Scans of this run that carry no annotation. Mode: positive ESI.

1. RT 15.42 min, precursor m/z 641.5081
m/z 149.098 ... 42, 193.088 ... 31, 233.156 ... 30, 323.251 ... 84, 341.242 ... 110, 641.509 ... 1000.

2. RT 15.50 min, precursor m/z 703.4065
m/z 228.148 ... 132, 321.240 ... 168, 401.266 ... 512, 402.267 ... 435, 403.276 ... 95, 483.225 ... 146, 497.276 ... 151, 645.365 ... 141, 646.375 ... 166, 671.383 ... 1000, 672.388 ... 450, 685.397 ... 77, 689.381 ... 100, 699.510 ... 76, 700.518 ... 512, 701.432 ... 200, 701.520 ... 288, 703.406 ... 802.

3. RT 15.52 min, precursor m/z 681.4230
m/z 383.139 ... 86, 439.202 ... 219, 481.215 ... 174, 495.264 ... 1000, 496.272 ... 310, 513.239 ... 398, 514.244 ... 145, 535.300 ... 107, 537.275 ... 198, 551.327 ... 649, 552.334 ... 387, 569.304 ... 292, 570.304 ... 117, 607.391 ... 654, 608.391 ... 201, 625.364 ... 152, 663.455 ... 177, 664.452 ... 107.

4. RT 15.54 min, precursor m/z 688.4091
m/z 685.435 ... 1000, 685.547 ... 36, 686.439 ... 787, 686.559 ... 28.

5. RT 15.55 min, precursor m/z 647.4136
m/z 133.094 ... 44, 149.131 ... 37, 164.081 ... 57, 187.146 ... 52, 423.170 ... 85, 430.380 ... 89, 476.354 ... 83, 479.178 ... 49, 479.234 ... 183, 480.234 ... 44, 487.409 ... 42, 535.296 ... 233, 536.313 ... 116, 591.361 ... 170, 592.362 ... 48, 644.510 ... 59, 645.506 ... 45, 647.422 ... 1000.

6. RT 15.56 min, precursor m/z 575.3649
m/z 93.070 ... 34, 109.103 ... 50, 117.962 ... 44, 144.989 ... 43, 195.112 ... 33, 209.055 ... 433, 210.053 ... 61, 252.270 ... 33, 334.238 ... 173, 352.253 ... 122, 353.260 ... 31, 475.350 ... 1000, 476.358 ... 172, 477.373 ... 42, 573.036 ... 32, 575.367 ... 40.

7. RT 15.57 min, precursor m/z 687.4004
m/z 685.435 ... 1000, 685.553 ... 26.

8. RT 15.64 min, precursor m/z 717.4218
m/z 228.148 ... 59, 402.290 ... 189, 414.303 ... 48, 416.302 ... 112, 481.249 ... 93, 497.277 ... 227, 498.286 ... 99, 669.291 ... 57, 669.403 ... 946, 670.411 ... 441, 671.417 ... 167, 687.409 ... 140, 688.423 ... 77, 702.401 ... 1000, 703.405 ... 417, 704.407 ... 79, 715.540 ... 106, 717.432 ... 142.

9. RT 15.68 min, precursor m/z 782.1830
m/z 184.076 ... 173, 225.057 ... 67, 281.055 ... 78, 285.008 ... 115, 297.084 ... 87, 299.061 ... 127, 300.055 ... 96, 301.069 ... 83, 302.057 ... 78, 355.066 ... 206, 356.063 ... 109, 357.067 ... 161, 358.071 ... 141, 361.024 ... 74, 372.101 ... 58, 702.385 ... 84, 779.534 ... 97, 782.186 ... 1000.

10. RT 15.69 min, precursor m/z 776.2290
m/z 167.054 ... 90, 223.063 ... 447, 225.041 ... 141, 281.050 ... 173, 285.008 ... 316, 297.083 ... 102, 299.061 ... 479, 300.066 ... 143, 341.018 ... 113, 355.070 ... 1000, 356.069 ... 335, 357.068 ... 115, 359.028 ... 449, 360.029 ... 183, 371.099 ... 218, 372.098 ... 106, 429.090 ... 182, 430.086 ... 82.

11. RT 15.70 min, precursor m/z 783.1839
m/z 124.089 ... 32, 184.074 ... 64, 225.064 ... 27, 287.013 ... 22, 300.068 ... 43, 301.055 ... 54, 337.276 ... 24, 355.067 ... 29, 356.068 ... 43, 357.064 ... 43, 358.069 ... 38, 359.072 ... 22, 361.021 ... 27, 363.023 ... 33, 657.511 ... 24, 702.404 ... 33, 781.187 ... 1000, 783.188 ... 679.

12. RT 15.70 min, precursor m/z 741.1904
m/z 149.045 ... 129, 167.054 ... 292, 225.042 ... 217, 239.095 ... 282, 281.052 ... 219, 299.061 ... 1000, 300.060 ... 185, 341.024 ... 131, 344.974 ... 161, 355.068 ... 154, 359.027 ... 474, 360.031 ... 130, 415.036 ... 184, 461.288 ... 302, 462.284 ... 133, 583.313 ... 179, 647.422 ... 271, 739.545 ... 772.

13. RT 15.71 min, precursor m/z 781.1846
m/z 223.063 ... 140, 225.046 ... 76, 285.009 ... 121, 286.012 ... 68, 299.059 ... 103, 300.060 ... 101, 301.059 ... 130, 355.070 ... 230, 356.070 ... 213, 357.066 ... 267, 358.067 ... 76, 359.026 ... 88, 360.026 ... 88, 361.029 ... 62, 371.099 ... 52, 373.097 ... 81, 431.086 ... 52, 781.189 ... 1000.

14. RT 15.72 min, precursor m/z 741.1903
m/z 149.045 ... 114, 167.055 ... 162, 221.085 ... 98, 225.043 ... 154, 239.098 ... 213, 281.054 ... 126, 299.062 ... 632, 300.070 ... 94, 359.032 ... 239, 361.032 ... 92, 415.034 ... 134, 461.287 ... 332, 462.291 ... 104, 583.323 ... 120, 591.358 ... 107, 647.420 ... 121, 695.458 ... 89, 739.547 ... 1000.

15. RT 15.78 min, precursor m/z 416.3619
m/z 122.072 ... 22, 123.082 ... 88, 138.065 ... 28, 145.099 ... 20, 150.066 ... 237, 151.075 ... 1000, 152.081 ... 193, 153.083 ... 39, 164.080 ... 34, 177.090 ... 63, 191.107 ... 288, 192.109 ... 69, 416.364 ... 144.

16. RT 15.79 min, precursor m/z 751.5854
m/z 135.116 ... 57, 149.132 ... 129, 177.131 ... 69, 181.080 ... 56, 195.138 ... 68, 215.183 ... 65, 221.152 ... 89, 230.199 ... 57, 247.165 ... 55, 275.199 ... 87, 339.269 ... 161, 357.278 ... 1000, 358.282 ... 322, 359.288 ... 151, 627.459 ... 184, 628.473 ... 59, 709.366 ... 114, 749.573 ... 71.

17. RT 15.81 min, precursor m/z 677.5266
m/z 175.143 ... 79, 181.083 ... 64, 211.093 ... 67, 223.090 ... 56, 323.260 ... 68, 377.269 ... 1000, 378.267 ... 231, 439.194 ... 89, 495.264 ... 447, 549.318 ... 172, 551.324 ... 261, 552.325 ... 62, 605.373 ... 150, 607.387 ... 185, 617.516 ... 94, 661.443 ... 121, 663.461 ... 136, 677.532 ... 642.

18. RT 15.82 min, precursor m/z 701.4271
m/z 209.082 ... 16, 277.135 ... 10, 295.261 ... 9, 319.223 ... 13, 401.267 ... 9, 417.260 ... 29, 419.260 ... 10, 643.500 ... 9, 643.538 ... 16, 667.379 ... 12, 671.381 ... 18, 699.392 ... 11, 699.534 ... 58, 701.430 ... 1000.

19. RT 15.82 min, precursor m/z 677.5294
m/z 323.253 ... 86, 377.266 ... 1000, 378.274 ... 147, 379.269 ... 43, 437.185 ... 76, 439.207 ... 55, 493.248 ... 162, 494.251 ... 51, 495.265 ... 181, 549.316 ... 192, 550.315 ... 75, 551.284 ... 38, 551.331 ... 127, 605.369 ... 288, 607.388 ... 152, 661.436 ... 197, 663.445 ... 112, 677.532 ... 705.

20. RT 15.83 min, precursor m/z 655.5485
m/z 95.048 ... 51, 113.060 ... 268, 114.064 ... 67, 149.126 ... 31, 153.127 ... 31, 193.079 ... 31, 277.251 ... 1000, 278.255 ... 171, 295.263 ... 736, 296.266 ... 115, 297.272 ... 37, 337.277 ... 42, 355.233 ... 32, 411.199 ... 36, 653.500 ... 48.

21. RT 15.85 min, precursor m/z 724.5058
m/z 495.265 ... 101, 496.267 ... 27, 549.314 ... 78, 550.312 ... 36, 551.327 ... 113, 552.321 ... 23, 605.374 ... 87, 606.379 ... 45, 607.390 ... 93, 608.397 ... 47, 661.440 ... 90, 662.438 ... 36, 663.447 ... 39, 679.447 ... 46, 685.435 ... 1000, 686.439 ... 361, 687.442 ... 40.

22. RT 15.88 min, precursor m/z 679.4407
m/z 377.266 ... 1000, 378.266 ... 309, 401.260 ... 278, 439.203 ... 266, 493.249 ... 370, 495.266 ... 346, 511.263 ... 355, 512.268 ... 157, 549.310 ... 418, 550.314 ... 174, 551.330 ... 305, 567.325 ... 162, 605.380 ... 382, 606.374 ... 137, 607.387 ... 198, 661.440 ... 229, 662.447 ... 185, 677.532 ... 765.

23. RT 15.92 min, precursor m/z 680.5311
m/z 383.136 ... 214, 401.263 ... 611, 437.185 ... 249, 439.200 ... 647, 440.210 ... 275, 493.246 ... 475, 495.263 ... 1000, 496.271 ... 354, 511.259 ... 952, 512.262 ... 247, 549.311 ... 393, 551.327 ... 472, 552.336 ... 270, 567.322 ... 579, 568.330 ... 269, 605.375 ... 339, 607.394 ... 275, 680.532 ... 627.

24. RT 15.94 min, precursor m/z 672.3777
m/z 97.067 ... 37, 113.061 ... 63, 123.046 ... 45, 175.142 ... 35, 209.079 ... 47, 215.184 ... 83, 285.182 ... 33, 309.239 ... 91, 321.234 ... 114, 339.266 ... 56, 377.262 ... 143, 414.305 ... 40, 547.396 ... 39, 613.500 ... 34, 670.324 ... 36, 670.532 ... 32, 670.611 ... 33, 672.384 ... 1000.

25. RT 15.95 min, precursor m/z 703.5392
m/z 403.281 ... 164, 404.285 ... 35, 671.383 ... 21, 701.432 ... 1000, 701.554 ... 29, 703.548 ... 153.

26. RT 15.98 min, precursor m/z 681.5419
m/z 113.060 ... 209, 303.270 ... 459, 401.266 ... 221, 437.191 ... 164, 439.203 ... 279, 493.247 ... 228, 495.266 ... 569, 496.267 ... 171, 511.256 ... 307, 512.263 ... 223, 549.313 ... 391, 551.326 ... 623, 552.332 ... 335, 605.382 ... 216, 606.369 ... 163, 607.393 ... 480, 679.527 ... 742, 681.543 ... 1000.

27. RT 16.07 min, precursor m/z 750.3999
m/z 109.100 ... 38, 297.116 ... 32, 576.465 ... 33, 621.474 ... 36, 623.463 ... 43, 691.492 ... 34, 709.250 ... 35, 709.382 ... 1000, 710.384 ... 501, 711.379 ... 498, 712.383 ... 115.

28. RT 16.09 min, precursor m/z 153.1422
m/z 111.092 ... 668, 125.107 ... 1000, 136.118 ... 429.

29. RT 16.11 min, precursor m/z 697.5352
m/z 241.189 ... 52, 269.137 ... 52, 295.155 ... 65, 369.123 ... 71, 403.283 ... 52, 414.289 ... 92, 417.269 ... 53, 469.381 ... 54, 473.452 ... 55, 535.309 ... 71, 555.392 ... 58, 570.315 ... 55, 591.361 ... 54, 629.485 ... 55, 637.504 ... 57, 639.503 ... 84, 695.532 ... 150, 697.538 ... 1000.

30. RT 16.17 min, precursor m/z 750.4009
m/z 693.354 ... 25, 709.381 ... 1000, 710.297 ... 25, 710.382 ... 571, 711.382 ... 522, 712.385 ... 163.

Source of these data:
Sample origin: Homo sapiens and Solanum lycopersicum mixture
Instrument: maXis
Run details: material: mixture of human serum (NIST SRM 1950), human fecal extracts and tomato seedling extract; extract: 70/30 methanol/water, SPE Oasis HLB; serum percent: 0
Dataset: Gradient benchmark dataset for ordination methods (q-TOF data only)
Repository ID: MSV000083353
